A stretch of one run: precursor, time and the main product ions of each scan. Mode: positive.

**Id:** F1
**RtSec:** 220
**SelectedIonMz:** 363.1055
#m/e	relative abundance
177.037	1000
189.059	1000
227.063	1000
235.064	1000

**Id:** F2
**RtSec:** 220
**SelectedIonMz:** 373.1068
#m/e	relative abundance
80.944	1000
107.051	1000
137.051	1000
138.041	1000
209.051	1000

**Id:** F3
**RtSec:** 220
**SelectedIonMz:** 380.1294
#m/e	relative abundance
101.054	125
107.041	125
155.052	125
157.075	250
170.101	375
172.065	125
173.068	125
187.135	250
201.064	375
207.083	125
216.090	250
216.103	250
220.085	250
235.079	1000
253.067	250
253.087	125
271.100	911
299.086	500
299.096	375
303.076	125
307.096	375
307.111	625

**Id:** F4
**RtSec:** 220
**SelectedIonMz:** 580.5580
#m/e	relative abundance
96.915	1000
179.040	1000
286.048	1000
299.108	1000
371.089	1000
489.180	1000

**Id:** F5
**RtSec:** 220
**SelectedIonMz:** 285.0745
#m/e	relative abundance
71.032	500
71.038	500
73.032	1000
153.041	500
155.082	500
165.064	500
197.052	500
211.067	500
221.051	500
239.062	500

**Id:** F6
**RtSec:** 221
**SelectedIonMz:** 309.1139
#m/e	relative abundance
120.062	333
174.106	667
191.056	333
207.095	1000
294.089	333

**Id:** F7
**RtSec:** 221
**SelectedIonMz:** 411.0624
#m/e	relative abundance
81.071	1000
248.102	1000

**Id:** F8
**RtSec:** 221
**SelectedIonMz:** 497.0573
#m/e	relative abundance
120.074	500
177.039	1000
179.030	500
285.041	500
336.045	500

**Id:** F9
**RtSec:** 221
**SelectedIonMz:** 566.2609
#m/e	relative abundance
101.070	45
120.075	769
165.103	224
165.114	45
174.047	45
183.103	45
211.104	45
228.120	89
228.148	45
229.104	45
229.117	224
246.140	134
248.131	45
259.098	45
259.120	45
276.130	1000
293.133	45
321.122	134
321.132	89
338.135	45
338.153	45
338.163	45
376.171	179
376.199	134
393.206	134
393.223	179
449.166	89
566.257	89

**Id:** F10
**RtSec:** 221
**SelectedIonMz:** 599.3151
#m/e	relative abundance
120.086	333
173.020	1000
184.084	333
261.038	667
261.060	333
335.056	1000
335.090	667
339.285	1000
339.301	667
427.288	333
525.272	333
581.218	333
582.194	333

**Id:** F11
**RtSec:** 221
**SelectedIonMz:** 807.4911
#m/e	relative abundance
184.074	220
729.531	110
763.485	110
807.499	1000

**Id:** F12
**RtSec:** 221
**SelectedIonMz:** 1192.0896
#m/e	relative abundance
711.033	200
807.455	200
817.023	200
817.071	400
819.081	400
821.041	400
868.060	200
870.032	400
870.082	400
870.103	400
870.132	200
871.069	400
871.110	400
871.147	200
872.077	1000
872.106	600
872.131	400
873.065	600
873.094	200
873.123	200
874.003	200
874.057	600
874.086	800
899.520	200
899.550	200
923.076	200
925.058	400
925.100	200

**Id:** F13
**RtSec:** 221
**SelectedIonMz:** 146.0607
#m/e	relative abundance
58.993	500
61.010	1000
72.080	1000
77.029	500
91.050	500
102.085	500
104.041	500
104.051	500

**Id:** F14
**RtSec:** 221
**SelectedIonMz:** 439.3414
#m/e	relative abundance
57.070	667
71.047	667
81.070	333
85.094	333
97.100	333
99.040	1000
99.051	333
109.096	667
136.074	333
395.299	333
439.336	1000

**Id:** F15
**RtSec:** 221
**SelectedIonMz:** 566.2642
#m/e	relative abundance
84.048	24
98.060	24
101.067	47
103.049	24
104.044	24
120.085	924
146.072	47
165.098	280
174.047	47
183.118	71
228.135	295
229.119	257
246.143	398
248.133	47
259.107	95
276.134	1000
303.115	47
303.129	47
321.127	166
338.158	119
359.152	47
376.180	305
376.201	155
393.214	388
393.237	71
449.178	119
548.249	71
566.267	47

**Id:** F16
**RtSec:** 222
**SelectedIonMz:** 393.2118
#m/e	relative abundance
71.031	333
73.031	333
88.065	333
120.088	1000
165.098	667
177.035	333
179.041	667
181.034	333
183.114	333
186.099	333
200.137	333
229.104	333
229.119	333
232.036	333
285.036	333

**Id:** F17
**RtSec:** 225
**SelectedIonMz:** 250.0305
#m/e	relative abundance
43.043	800
44.051	400
55.016	200
56.047	200
57.024	400
58.997	200
69.048	200
72.083	400
74.006	1000
82.050	400
97.026	200
103.053	200
104.047	200
105.976	600
106.987	200
107.050	400
107.055	200
114.039	200
114.051	400
115.034	200
115.048	200
116.014	600
117.978	400
127.049	200
128.054	200
129.050	400
132.062	400
147.009	800

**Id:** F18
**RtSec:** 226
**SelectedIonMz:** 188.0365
#m/e	relative abundance
58.065	333
61.011	333
72.040	333
72.076	333
72.084	333
82.064	333
84.080	667
86.063	1000
86.991	333
97.098	333
98.064	333
100.020	333
100.078	667
116.057	333
118.067	333
142.059	333
143.073	1000
146.060	333
170.066	333
171.059	333

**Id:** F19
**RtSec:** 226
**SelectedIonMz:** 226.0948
#m/e	relative abundance
43.018	75
56.051	186
57.047	37
65.033	37
91.051	762
92.053	149
93.060	149
95.048	75
98.979	75
107.044	75
119.049	309
120.051	112
121.046	186
121.069	75
123.044	186
124.045	149
124.056	112
125.053	226
125.063	75
136.077	1000
137.074	353
138.035	75
138.078	771
147.048	75
149.047	112
149.054	149
167.056	112
167.074	149

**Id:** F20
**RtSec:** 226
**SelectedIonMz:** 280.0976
#m/e	relative abundance
45.031	333
74.005	667
75.053	333
85.025	667
89.040	333
91.052	667
99.061	333
103.052	667
116.051	667
119.044	667
120.082	1000
120.996	667
121.074	333
123.047	1000
130.035	333
133.023	333
147.040	1000
148.071	333
149.018	333
150.023	667
150.033	667
162.011	333
162.023	667
165.047	333
178.078	333
190.078	333
217.052	333
220.010	333

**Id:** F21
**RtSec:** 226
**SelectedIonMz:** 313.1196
#m/e	relative abundance
56.048	500
69.034	250
91.052	500
104.057	250
118.056	250
119.049	250
119.071	500
133.044	250
136.072	1000
147.041	250
148.035	250
164.045	250
254.069	250
267.112	500

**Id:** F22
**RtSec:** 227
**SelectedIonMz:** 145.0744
#m/e	relative abundance
65.038	333
81.042	667
91.059	667
101.036	333
118.067	1000
128.052	333
145.076	1000

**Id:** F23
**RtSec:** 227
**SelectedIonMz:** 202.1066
#m/e	relative abundance
55.016	500
55.052	500
57.036	500
67.050	500
72.076	500
74.020	500
84.039	500
84.078	1000
126.058	1000
138.074	500
142.071	500
143.066	500
156.042	500

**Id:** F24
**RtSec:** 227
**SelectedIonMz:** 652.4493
#m/e	relative abundance
124.997	46
184.074	1000
652.441	320

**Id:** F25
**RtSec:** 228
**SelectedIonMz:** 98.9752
#m/e	relative abundance
42.035	333
54.032	667
54.986	1000
55.055	667
56.966	333
81.045	667
82.071	667

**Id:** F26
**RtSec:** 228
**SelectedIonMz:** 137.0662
#m/e	relative abundance
41.036	27
42.034	36
53.036	76
55.029	36
65.038	159
66.034	27
67.029	36
67.057	129
68.049	27
77.040	27
78.033	257
79.040	113
80.048	70
82.039	36
92.049	482
93.057	163
94.038	43
94.064	1000
108.041	27
110.035	70
119.031	59

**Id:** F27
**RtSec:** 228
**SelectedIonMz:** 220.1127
#m/e	relative abundance
42.032	24
44.050	24
44.054	24
61.023	24
69.071	24
86.099	1000
88.040	24
94.063	37
96.045	24
106.053	24
106.062	24
130.064	247
132.067	37
132.079	49
133.075	24
140.046	24
142.064	24
145.070	49
145.081	49
147.055	24
156.069	37
157.069	362
158.085	37
159.092	37
167.063	49
174.110	75
185.069	133
203.078	61

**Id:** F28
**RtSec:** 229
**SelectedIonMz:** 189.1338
#m/e	relative abundance
58.997	78
60.056	117
66.030	39
67.057	39
68.048	39
70.063	1000
72.041	39
72.077	39
76.928	39
82.067	39
84.076	39
86.007	196
90.033	39
107.051	39
107.061	78
111.062	39
130.086	117
130.094	39
142.121	39
143.128	39
147.053	39

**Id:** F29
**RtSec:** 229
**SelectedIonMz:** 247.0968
#m/e	relative abundance
42.035	20
57.070	20
58.072	20
60.081	43
61.083	20
85.027	1000
86.029	427
124.086	105
136.059	41
188.092	20

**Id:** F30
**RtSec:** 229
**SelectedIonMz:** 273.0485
#m/e	relative abundance
80.053	175
84.088	350
85.031	1000
86.028	350
111.076	175
112.083	175
214.116	350
231.135	175

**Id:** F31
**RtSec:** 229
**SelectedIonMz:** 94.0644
#m/e	relative abundance
94.063	1000

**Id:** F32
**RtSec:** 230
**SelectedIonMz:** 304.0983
#m/e	relative abundance
104.093	1000
110.074	1000
111.106	1000
184.051	1000
219.123	1000

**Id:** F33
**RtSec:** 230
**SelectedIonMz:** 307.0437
#m/e	relative abundance
86.096	1000
100.016	1000
160.083	1000
225.114	1000

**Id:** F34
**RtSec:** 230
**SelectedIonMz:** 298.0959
#m/e	relative abundance
61.008	116
97.023	58
136.062	1000
138.063	58
145.031	58
166.063	58
193.103	58
239.101	58

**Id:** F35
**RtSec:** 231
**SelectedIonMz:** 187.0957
#m/e	relative abundance
81.045	1000
85.026	250
95.084	250
109.033	250
159.073	250

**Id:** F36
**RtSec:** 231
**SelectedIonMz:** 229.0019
#m/e	relative abundance
72.075	200
115.969	400
139.019	400
144.090	200
153.062	200
183.092	1000

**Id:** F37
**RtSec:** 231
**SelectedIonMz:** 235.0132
#m/e	relative abundance
57.067	333
75.048	333
85.042	333
86.022	667
88.025	333
105.030	333
114.030	333
120.003	1000
130.059	333
131.989	333
131.999	333
145.026	333
156.069	333
157.059	333
157.083	667
189.028	667
189.034	333
235.012	667

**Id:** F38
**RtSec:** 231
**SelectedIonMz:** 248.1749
#m/e	relative abundance
57.030	55
57.065	28
57.072	28
58.072	55
60.077	83
61.079	28
85.025	1000
86.032	448
86.073	55
87.032	795
113.032	28
124.089	55
136.046	28
144.096	28
145.110	55
146.111	55
176.044	28
189.093	28
248.175	55

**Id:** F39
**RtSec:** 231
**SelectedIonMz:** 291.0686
#m/e	relative abundance
87.035	500
159.021	1000
243.243	500

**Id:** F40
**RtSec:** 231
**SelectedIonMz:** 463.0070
#m/e	relative abundance
217.130	34
234.999	34
235.014	168
250.983	1000
272.965	34
355.049	34

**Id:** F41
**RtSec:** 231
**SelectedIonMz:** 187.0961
#m/e	relative abundance
81.044	1000
85.022	500
104.043	500

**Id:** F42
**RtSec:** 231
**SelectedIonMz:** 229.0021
#m/e	relative abundance
56.052	200
88.021	200
90.021	400
112.053	200
126.036	200
129.065	200
139.014	400
164.995	200
183.084	1000
184.087	200

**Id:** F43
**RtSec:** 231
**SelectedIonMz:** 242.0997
#m/e	relative abundance
72.044	1000
72.081	500
85.073	1000
85.078	1000
85.079	500
119.087	500
166.071	500
167.063	500

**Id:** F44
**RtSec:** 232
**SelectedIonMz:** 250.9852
#m/e	relative abundance
59.045	1000
72.075	500

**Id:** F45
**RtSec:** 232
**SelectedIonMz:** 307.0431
#m/e	relative abundance
86.095	1000
133.078	1000

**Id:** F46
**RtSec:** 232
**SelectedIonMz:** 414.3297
#m/e	relative abundance
84.073	200
84.080	600
88.013	200
101.105	200
104.109	200
129.096	600
130.046	200
130.088	600
147.114	600
148.062	400
184.066	200
186.074	200
191.042	400
204.131	400
204.139	600
268.234	400
357.316	200
414.325	1000

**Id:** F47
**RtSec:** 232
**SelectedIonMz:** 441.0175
#m/e	relative abundance
88.021	143
191.042	143
204.991	71
211.142	71
250.972	286
250.990	357
326.007	143
351.043	214
365.991	71
377.022	71
394.994	71
395.022	605
395.044	143
411.974	214
441.019	1000

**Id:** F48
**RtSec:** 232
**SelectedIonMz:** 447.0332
#m/e	relative abundance
57.067	30
120.075	30
149.023	30
162.028	30
183.153	61
189.030	30
206.000	30
211.020	30
211.132	30
234.280	30
235.014	1000
237.126	30
256.976	30
257.071	30
447.036	325

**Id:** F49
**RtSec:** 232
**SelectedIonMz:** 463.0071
#m/e	relative abundance
86.096	37
235.010	187
245.136	37
250.983	1000
272.963	37
342.009	37

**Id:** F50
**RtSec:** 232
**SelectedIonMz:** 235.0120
#m/e	relative abundance
57.066	333
58.995	333
74.058	333
75.059	1000
86.002	333
86.023	667
94.060	333
103.053	333
114.037	333
114.046	333
114.058	333
120.000	333
131.983	333
131.995	667
137.067	333
173.079	333
176.068	333
189.016	333
189.034	333
205.980	333
205.992	333
235.010	333

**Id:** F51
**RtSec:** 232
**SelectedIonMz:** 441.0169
#m/e	relative abundance
191.046	46
250.977	420
251.001	92
325.995	46
326.015	46
346.012	46
351.057	92
395.016	138
395.047	184
395.061	46
411.991	138
412.028	92
441.022	1000

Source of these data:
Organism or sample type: Homo sapiens
MS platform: ABI Sciex 6600 TripleTOF
Study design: Untargeted metabolomics of wild-type and circLARP2-deficient (CRISPR knockout) PLC hepatocellular carcinoma cells. The study asks how loss of this circular RNA changes cellular metabolism and lipid content.
Material: Cultured cells
Genotype: wild type
Strain: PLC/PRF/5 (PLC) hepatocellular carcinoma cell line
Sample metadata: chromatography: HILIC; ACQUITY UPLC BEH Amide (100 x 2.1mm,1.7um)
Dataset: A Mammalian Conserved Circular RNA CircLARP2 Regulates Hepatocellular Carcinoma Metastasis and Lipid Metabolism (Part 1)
